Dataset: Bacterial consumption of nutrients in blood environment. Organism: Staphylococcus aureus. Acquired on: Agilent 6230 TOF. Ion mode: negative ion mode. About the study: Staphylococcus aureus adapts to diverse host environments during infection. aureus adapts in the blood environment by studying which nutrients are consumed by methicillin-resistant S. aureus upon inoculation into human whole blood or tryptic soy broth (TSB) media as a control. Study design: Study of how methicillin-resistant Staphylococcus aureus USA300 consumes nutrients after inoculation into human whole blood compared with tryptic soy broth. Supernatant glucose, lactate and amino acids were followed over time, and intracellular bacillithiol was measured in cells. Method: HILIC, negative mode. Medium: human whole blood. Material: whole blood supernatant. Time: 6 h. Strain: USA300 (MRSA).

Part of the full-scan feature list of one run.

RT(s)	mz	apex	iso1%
318	238.086	1.5e4	-
318	939.627	1.4e4	77
318	493.231	1.4e4	-
318	306.919	1.4e4	-
318	831.459	1.3e4	-
318	412.127	1.1e4	-
318	442.894	1.1e4	-
318	374.905	1.1e4	-
318	609.556	1.0e4	-
318	98.907	9.9e3	-
318	437.270	8.8e3	-
318	488.258	8.6e3	-
318	138.026	8.4e3	-
318	602.283	8.4e3	-
318	515.388	8.1e3	-
318	188.967	7.8e3	-
318	985.636	6.6e3	-
318	367.133	6.5e3	-
318	768.465	6.1e3	-
319	158.056	3.0e4	-
319	865.519	2.6e4	53
319	109.051	1.6e4	-
319	177.066	1.5e4	-
319	88.039	9.1e3	-
319	591.985	9.1e3	-
319	1038.010	8.5e3	-
321	151.050	2.0e4	-
321	155.872	8.3e3	-
322	302.999	8.5e3	-
322	84.008	6.1e3	-
323	578.868	1.3e4	-
323	779.206	6.1e3	-
323	732.860	5.9e3	-
325	521.912	1.8e4	-
327	116.926	6.7e3	-
327	747.501	6.1e3	-
328	589.900	1.9e4	39
328	1042.147	9.3e3	-
328	554.903	7.6e3	-
328	623.409	7.1e3	-
328	1019.490	7.0e3	-
328	974.159	6.0e3	-
329	1065.917	1.5e4	-
330	1030.814	2.5e4	-
331	894.839	3.0e4	-
331	962.826	2.6e4	-
331	1037.995	7.5e3	-
332	1178.124	6.7e3	-
332	691.881	6.5e3	-
333	1187.787	6.7e3	-
334	1098.801	2.3e4	-
335	622.890	3.0e4	-
335	1031.321	1.0e4	-
337	690.877	3.4e4	-
337	218.944	1.4e4	-
337	636.348	6.7e3	-
337	827.859	6.1e3	-
338	1166.789	2.0e4	-
338	568.361	7.5e3	-
339	929.838	1.1e4	-
339	1155.464	9.0e3	-
339	1087.474	7.8e3	-
339	1110.135	7.6e3	-
342	758.864	3.5e4	-
342	725.876	1.8e4	-
342	691.383	1.0e4	-
345	657.388	1.0e4	-
347	564.331	7.1e3	-
348	1065.809	1.0e4	-
350	1084.225	9.7e3	41
350	1016.237	9.6e3	38
351	540.329	1.9e4	33
351	676.304	1.6e4	33
351	608.317	1.6e4	38
351	744.291	1.3e4	41
351	880.266	1.0e4	43
351	1152.210	9.9e3	42
352	812.279	1.1e4	42
353	948.253	1.0e4	37
353	136.984	8.0e3	-
354	929.335	1.0e4	-
355	1167.296	1.0e4	-
355	895.846	6.2e3	-
356	861.854	1.3e4	34
356	136.987	8.5e3	-
356	726.877	6.6e3	-
357	759.372	1.1e4	-
357	1035.771	7.8e3	-
358	658.889	8.1e3	-
358	126.987	6.2e3	-
358	1167.798	6.1e3	-
359	1099.308	1.0e4	-
360	204.969	1.1e4	-
360	362.939	6.7e3	-
360	386.939	6.7e3	-
360	636.348	6.0e3	-
361	963.333	1.1e4	59
361	212.963	8.1e3	-
362	827.358	1.3e4	-
362	861.351	1.2e4	-
